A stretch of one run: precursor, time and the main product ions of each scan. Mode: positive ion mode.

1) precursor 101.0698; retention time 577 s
Mz = [94.940,101.073]
intensity = [35,100]

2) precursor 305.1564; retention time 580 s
Mz = [157.007,158.966,180.988,193.004,203.906,218.914,230.067,238.910,245.852,247.141,249.142,258.878,265.046,280.143,287.238,303.166,303.201,305.157]
intensity = [1,16,18,4,12,12,12,9,6,12,8,2,10,8,9,10,10,100]

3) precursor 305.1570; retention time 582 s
Mz = [80.948,113.055,145.861,170.965,181.807,231.127,260.887,276.895,303.133,305.158]
intensity = [18,16,4,19,13,14,7,15,14,100]

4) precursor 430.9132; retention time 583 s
Mz = [90.978,91.057,120.987,158.967,189.018,212.096,216.927,226.951,227.137,227.952,253.311,254.105,256.778,269.126,295.087,296.995,311.015,315.201,327.142,362.923,373.105,388.760,416.244,429.187,429.297,429.389]
intensity = [27,12,38,48,29,34,45,25,23,29,9,41,23,20,19,19,31,19,37,11,36,28,25,26,100,26]

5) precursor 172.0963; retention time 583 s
Mz = [87.042,112.920,116.974,117.103,156.987,158.964,172.097]
intensity = [96,43,63,52,52,43,100]

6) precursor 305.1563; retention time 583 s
Mz = [85.100,133.081,187.049,200.868,230.888,238.913,252.902,259.124,260.226,260.274,264.994,285.290,298.724,305.156]
intensity = [20,25,27,32,25,29,32,35,8,6,26,8,3,100]

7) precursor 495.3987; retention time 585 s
Mz = [158.966,166.087,173.150,193.123,205.097,226.947,230.991,237.143,243.948,262.122,265.104,266.089,266.871,267.163,284.273,286.709,293.930,294.933,299.120,308.946,329.245,353.292,361.852,370.812,458.109,493.248,493.415,495.403]
intensity = [12,12,15,14,14,13,22,12,14,16,15,12,20,13,17,14,16,12,13,14,13,13,11,19,13,21,15,100]

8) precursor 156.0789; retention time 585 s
Mz = [97.073,98.096,156.079]
intensity = [17,7,100]

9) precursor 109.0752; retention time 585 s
Mz = [90.785,99.513,101.590,109.075]
intensity = [23,23,9,100]

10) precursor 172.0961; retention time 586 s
Mz = [86.056,87.042,116.055,135.924,172.094]
intensity = [29,60,3,29,100]

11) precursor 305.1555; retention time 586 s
Mz = [80.947,90.973,103.072,113.058,120.985,184.881,189.157,207.129,228.132,236.929,238.907,263.127,263.167,282.046,286.271,298.920,303.159,305.157]
intensity = [11,17,14,17,16,14,5,18,11,19,11,11,16,11,17,5,12,100]

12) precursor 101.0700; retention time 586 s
Mz = [101.070]
intensity = [100]

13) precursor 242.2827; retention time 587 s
Mz = [80.951,90.920,106.949,107.967,132.067,142.156,143.158,158.961,181.089,184.200,185.203,187.218,199.106,227.104,242.281]
intensity = [16,15,15,37,13,30,15,18,19,17,16,14,22,22,100]

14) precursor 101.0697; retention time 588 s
Mz = [82.937,89.117,101.070]
intensity = [31,33,100]

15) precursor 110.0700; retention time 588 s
Mz = [97.116,99.510,108.516,110.071]
intensity = [25,30,50,100]

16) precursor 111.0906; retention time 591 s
Mz = [80.924,82.966,93.042,111.092]
intensity = [15,2,14,100]

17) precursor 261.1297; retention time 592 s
Mz = [87.044,90.973,92.983,101.058,125.080,148.960,157.152,162.105,178.135,204.124,215.127,232.141,259.163,261.131]
intensity = [8,9,8,8,7,8,4,9,12,9,7,8,6,100]

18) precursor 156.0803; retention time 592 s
Mz = [97.073,115.968,123.023,137.069,138.979,156.080]
intensity = [22,14,13,9,15,100]

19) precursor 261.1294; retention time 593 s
Mz = [107.969,124.938,161.106,162.112,172.095,186.113,192.157,203.080,218.073,261.129]
intensity = [12,15,8,12,6,9,10,5,16,100]

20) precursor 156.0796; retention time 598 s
Mz = [84.959,97.966,102.970,110.074,111.037,113.960,119.966,130.973,137.963,138.979,153.956,156.080]
intensity = [20,8,21,21,24,20,16,19,23,27,21,100]

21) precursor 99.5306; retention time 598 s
Mz = [79.017,79.034,82.013,82.094,87.004,87.979,88.004,88.022,96.010,97.008,97.028,97.959,98.008]
intensity = [69,12,9,8,30,14,15,100,33,35,67,9,33]

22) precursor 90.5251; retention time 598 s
Mz = [76.969,79.018,80.021,83.996,88.023]
intensity = [2,35,4,5,100]

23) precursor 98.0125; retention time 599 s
Mz = [77.999,79.015,86.005,87.004,88.006,88.021,96.008,98.013]
intensity = [13,16,16,100,41,39,78,56]

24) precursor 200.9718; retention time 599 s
Mz = [92.973,112.844,113.960,115.957,125.989,126.968,128.950,133.979,138.977,142.966,154.954,156.984,158.957,159.945,159.969,161.935,171.064,174.101,176.971,177.953,177.982,179.978,182.960,182.981,184.984,185.977,187.970,200.973]
intensity = [22,27,15,14,16,15,25,19,17,16,22,17,51,18,31,17,19,16,26,42,15,44,26,17,16,17,20,100]

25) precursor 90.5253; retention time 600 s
Mz = [79.017,80.034,84.003,87.004,88.022,88.093,89.017]
intensity = [60,7,9,8,100,3,8]

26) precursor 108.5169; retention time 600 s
Mz = [78.000,86.006,87.004,90.946,96.008,97.011,97.947,97.982,98.013,98.045,98.961,99.014,99.121,100.012,102.011]
intensity = [26,24,100,71,25,18,11,18,86,8,17,20,16,18,12]

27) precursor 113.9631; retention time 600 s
Mz = [80.934,81.011,82.923,86.898,86.962,88.939,91.000,99.000,100.008,100.029,102.011,103.008,104.011,105.954,109.019,113.963]
intensity = [35,52,32,47,22,45,53,46,93,47,48,40,58,46,70,100]

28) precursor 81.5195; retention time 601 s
Mz = [79.018]
intensity = [100]

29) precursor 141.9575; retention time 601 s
Mz = [82.025,88.933,88.952,97.073,97.974,107.948,110.024,113.066,113.938,113.964,114.981,118.964,119.971,120.975,121.991,122.981,126.973,128.965,131.950,131.982,132.976,133.977,138.006]
intensity = [45,53,91,16,54,39,50,38,51,100,34,58,25,34,43,49,44,42,35,17,58,51,52]

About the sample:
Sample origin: Homo sapiens
Instrument: maXis
Sample: time: week 0; treatment: personal products before study; method: C18 positive ESI, maXis Q-TOF; clinical group: healthy; material: skin swab, Foot
Data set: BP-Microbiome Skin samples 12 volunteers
